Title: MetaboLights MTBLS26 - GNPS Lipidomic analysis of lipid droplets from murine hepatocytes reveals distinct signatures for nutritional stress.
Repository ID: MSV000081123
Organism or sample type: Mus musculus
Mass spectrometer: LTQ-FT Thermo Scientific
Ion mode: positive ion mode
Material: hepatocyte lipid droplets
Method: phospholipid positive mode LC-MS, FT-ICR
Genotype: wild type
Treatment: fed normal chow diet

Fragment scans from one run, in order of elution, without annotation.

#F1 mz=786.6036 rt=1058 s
183.9633 100
201.0838 3
227.0591 1
269.1969 2
270.1136 1
287.1500 3
288.1530 1
293.1678 5
294.1525 5
311.1478 7
312.1384 5
313.1669 2
314.2057 1
439.3117 27
440.2868 31
441.3378 6
463.3964 9
464.3802 13
465.3556 5
466.2765 1
487.4116 2
488.4095 2
489.4298 2
502.3008 1
511.2282 3
512.2773 5
513.3725 1
524.2714 2
623.5295 3
624.4505 9
625.4678 4
750.4534 2
768.5089 23
769.5623 12

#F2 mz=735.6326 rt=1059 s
183.9846 44
185.0185 7
201.0184 2
261.1727 2
263.1947 3
367.2678 2
436.3440 2
437.3175 17
438.2880 28
439.3242 6
440.3496 10
461.4065 3
462.2331 6
463.3113 30
464.3322 55
465.4239 2
466.3899 3
500.4753 1
573.4144 26
574.5450 100
682.5308 1
700.4964 12
718.4311 69
718.9489 5

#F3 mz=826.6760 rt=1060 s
184.1443 12
224.1361 10
311.1864 19
399.3197 12
453.3093 13
457.4546 7
480.4117 11
481.3133 16
502.5031 15
512.4050 17
541.3566 23
551.5905 24
552.4303 32
562.4056 15
569.5095 15
570.4660 47
571.5881 13
597.7299 23
598.4883 57
612.3270 15
613.4980 12
627.5542 34
641.4407 26
646.5923 32
657.5941 11
685.4944 20
702.4546 6
714.5916 15
731.5950 19
745.5973 18
758.5425 32
767.3239 59
780.6113 100
797.8559 13
807.9102 20
808.7341 94

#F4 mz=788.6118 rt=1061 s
183.9797 100
184.9765 20
186.1023 7
283.1975 2
351.1998 3
352.1262 1
437.3703 1
440.4140 2
441.3453 1
459.2393 4
460.3029 3
465.4517 2
466.3996 2
467.3672 1
504.3370 1
531.4653 1
532.3500 1
533.3436 8
534.3028 8
603.4490 1
626.4797 3
627.5751 2
643.5047 7
644.4387 12
770.5250 2
771.5972 7

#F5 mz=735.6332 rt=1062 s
183.9674 65
185.2132 5
201.0646 5
243.1819 2
261.1427 4
264.1306 1
312.2756 2
434.3814 2
436.1928 2
437.2897 17
438.4645 12
439.4145 5
440.4232 4
461.3167 8
462.4695 7
463.3617 26
464.4404 40
465.4048 3
477.4142 1
479.4986 1
481.4104 1
523.9094 2
573.5450 23
574.4286 100
576.6497 1
591.5235 3
641.6927 1
700.5389 18
718.4330 70

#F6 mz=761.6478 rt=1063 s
183.9643 100
184.9490 16
260.1274 1
269.1909 3
270.3204 1
287.3557 3
288.1266 2
351.2998 2
433.4407 1
439.3886 11
440.2915 14
461.2015 2
462.2742 1
463.3133 6
464.4148 14
465.2935 1
466.3970 3
487.1450 2
488.4037 2
503.8534 1
505.3961 1
533.2976 6
599.4587 5
600.4432 26
617.3668 4
632.4889 2
726.4616 6
744.5024 58

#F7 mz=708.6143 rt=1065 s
263.2164 5
285.1672 1
319.2142 1
409.2986 4
411.2884 54
435.3977 6
437.3068 47
439.2714 5
463.2926 61
465.2940 13
547.3903 100
575.5884 3
607.4097 1
663.2623 23
673.3603 2
691.3970 19

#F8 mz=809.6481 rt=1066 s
199.1025 8
201.1306 6
202.1304 10
235.1463 4
257.3125 6
267.2719 5
286.2625 8
288.3208 6
293.1869 13
309.9911 5
319.3238 5
328.0932 5
343.0888 5
368.2299 4
389.1395 5
425.4056 4
463.3898 100
464.3665 83
466.1283 4
487.3955 22
488.5081 18
512.5438 23
514.3632 5
557.3262 3
574.4553 5
620.2512 8
625.5228 8
626.6064 29
628.4136 5
647.9258 27
648.5857 10
651.4941 3
675.6449 8
750.4240 86
774.5557 11
792.5233 78

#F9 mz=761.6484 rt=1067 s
183.9736 100
185.0699 15
201.0075 2
203.0712 1
269.1559 2
270.1931 4
287.1422 9
288.2256 7
317.3961 1
318.3285 1
351.1655 1
433.4674 1
438.2681 2
439.3083 18
440.3627 25
462.3681 3
463.2944 16
464.3288 22
465.3494 3
466.4302 4
487.2631 3
488.2750 6
489.4956 1
497.4456 2
504.5340 1
505.4922 2
533.2580 5
533.7587 1
599.3572 11
600.4297 41
617.4764 3
646.3116 1
726.5272 7
743.6754 6
744.6144 88

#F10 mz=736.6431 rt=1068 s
184.0488 8
185.0630 2
201.0937 1
245.2181 2
263.1080 5
437.2986 5
438.3027 6
439.3225 67
440.4653 2
441.4659 3
461.4897 1
462.2620 2
463.3314 76
464.3085 14
465.2926 22
573.4390 3
574.5073 14
575.3980 100
593.4544 2
701.6097 5
718.5232 4
719.4453 25

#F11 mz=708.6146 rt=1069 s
201.1844 1
263.2446 3
285.2422 2
319.1938 1
409.3834 5
411.2393 58
411.7499 3
435.3091 4
437.2757 56
439.3047 6
463.2843 65
465.3131 10
519.8425 1
546.6891 1
547.3720 100
550.1854 2
575.5756 2
663.3337 17
673.4694 1
691.3593 19

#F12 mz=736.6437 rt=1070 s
184.0531 5
185.0334 1
200.9836 2
245.2241 1
263.2148 5
437.3180 6
438.3192 8
439.3208 62
440.3740 2
441.3524 2
462.0783 1
462.6979 1
463.3312 68
464.4398 13
465.3143 13
466.4774 2
467.4542 2
573.5430 2
574.5081 11
575.4633 100
593.5986 1
701.6519 4
719.4525 31
